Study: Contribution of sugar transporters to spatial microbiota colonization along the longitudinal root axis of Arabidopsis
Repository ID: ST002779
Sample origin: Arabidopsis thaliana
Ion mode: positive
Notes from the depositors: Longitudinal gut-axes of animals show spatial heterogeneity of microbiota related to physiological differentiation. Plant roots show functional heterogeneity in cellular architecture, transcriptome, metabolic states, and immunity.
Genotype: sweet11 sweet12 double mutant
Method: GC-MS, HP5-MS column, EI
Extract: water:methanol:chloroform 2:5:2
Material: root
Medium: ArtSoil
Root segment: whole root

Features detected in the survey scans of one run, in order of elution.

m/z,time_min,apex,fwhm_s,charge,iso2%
258.0,18.60,1.8e3,2,-,-
217.1,18.61,6.7e3,2,-,-
245.1,18.61,3.1e3,2,-,-
169.0,18.61,1.7e3,2,-,-
218.0,18.61,2.4e3,3,-,-
355.0,18.63,2.3e3,3,-,-
221.1,18.63,9.8e3,2,1,16
295.1,18.63,5.1e3,2,1,21
369.1,18.63,3.1e3,2,1,-
341.0,18.63,1.8e3,3,-,-
204.1,18.65,2.9e3,2,-,-
129.0,18.72,3.8e3,2,-,-
201.0,18.72,2.4e3,2,1,-
401.1,18.77,1.5e3,2,1,-
360.1,18.77,4.1e3,2,-,-
205.1,18.77,3.3e3,2,-,-
430.2,18.78,5.0e3,2,1,21
520.2,18.78,2.4e3,2,-,-
361.1,18.78,1.9e3,2,-,-
315.0,18.78,1.8e3,8,-,-
431.1,18.78,1.8e3,2,-,-
521.2,18.78,1.5e3,1,1,-
245.1,18.78,2.1e3,2,-,-
165.1,18.89,7.7e3,1,1,-
408.3,18.90,1.5e3,1,1,-
131.0,18.92,7.5e3,2,-,-
204.1,18.95,4.4e3,2,-,-
361.1,18.96,1.8e3,2,-,-
259.1,19.01,1.5e3,1,-,-
289.0,19.01,1.8e3,2,-,-
247.0,19.03,1.8e3,2,-,-
117.0,19.04,9.6e3,3,-,-
245.1,19.04,3.3e3,2,1,-
189.0,19.04,3.2e3,2,1,-
155.0,19.04,2.8e3,1,-,-
273.1,19.04,1.1e4,2,1,12
363.2,19.04,9.5e3,2,1,16
191.0,19.04,8.3e3,3,-,-
129.1,19.04,5.5e3,2,-,-
319.1,19.04,4.7e3,2,1,18
103.0,19.04,4.1e3,5,-,-
130.0,19.04,3.8e3,3,-,-
157.0,19.04,3.3e3,2,1,-
229.1,19.04,2.7e3,2,-,-
183.0,19.04,2.7e3,2,-,-
115.0,19.04,2.4e3,4,-,-
143.0,19.04,2.1e3,3,-,-
118.0,19.04,1.8e3,2,-,-
231.1,19.04,4.4e3,2,-,-
383.3,19.04,3.7e3,2,1,11
257.1,19.04,2.6e3,2,1,-
101.0,19.06,1.5e3,6,-,-
116.0,19.07,2.9e3,2,-,-
161.0,19.07,1.8e3,1,-,-
149.0,19.10,9.9e3,4,1,-
167.0,19.10,3.2e3,1,1,-
361.1,19.11,5.7e3,2,1,16
172.1,19.11,3.3e3,2,-,-
169.0,19.11,1.6e3,2,-,-
271.0,19.11,1.7e3,2,-,-
218.0,19.12,2.1e3,4,-,-
413.0,19.13,2.4e3,2,-,-
401.0,19.13,1.2e4,2,1,26
505.2,19.13,1.2e4,2,1,17
265.0,19.13,7.9e3,2,-,-
205.0,19.13,7.1e3,2,-,-
279.0,19.13,6.0e3,2,-,-
145.0,19.13,4.4e3,2,-,-
475.0,19.13,3.7e3,2,-,-
266.0,19.13,2.8e3,2,-,-
248.9,19.13,2.5e3,2,-,-
535.0,19.13,2.4e3,1,1,-
206.0,19.13,2.3e3,2,-,-
353.1,19.13,2.2e3,1,-,-
384.9,19.13,2.1e3,1,1,-
87.0,19.13,1.6e3,2,-,-
533.0,19.13,1.5e3,2,1,-
285.0,19.13,1.5e3,2,-,-
132.0,19.13,1.5e3,4,-,-
369.1,19.13,1.2e4,2,1,26
327.0,19.13,9.9e3,2,1,22
325.0,19.13,8.0e3,2,1,-
399.0,19.13,5.2e3,2,1,-
339.0,19.13,5.2e3,2,1,-
577.2,19.13,4.1e3,1,1,-
461.0,19.13,4.1e3,2,1,-
489.1,19.13,3.9e3,2,1,-
359.0,19.13,3.2e3,2,1,-
193.0,19.13,3.2e3,2,1,25
459.0,19.13,2.7e3,2,1,-
250.9,19.13,2.3e3,2,-,-
280.0,19.13,2.3e3,1,-,-
219.0,19.13,2.2e3,2,-,-
192.0,19.13,2.1e3,2,-,-
579.2,19.13,2.1e3,2,1,14
476.0,19.13,2.0e3,2,-,-
322.9,19.13,1.7e3,2,1,-
477.0,19.13,1.5e3,2,1,-
217.1,19.26,9.9e3,2,1,14
129.0,19.26,3.0e3,3,-,-
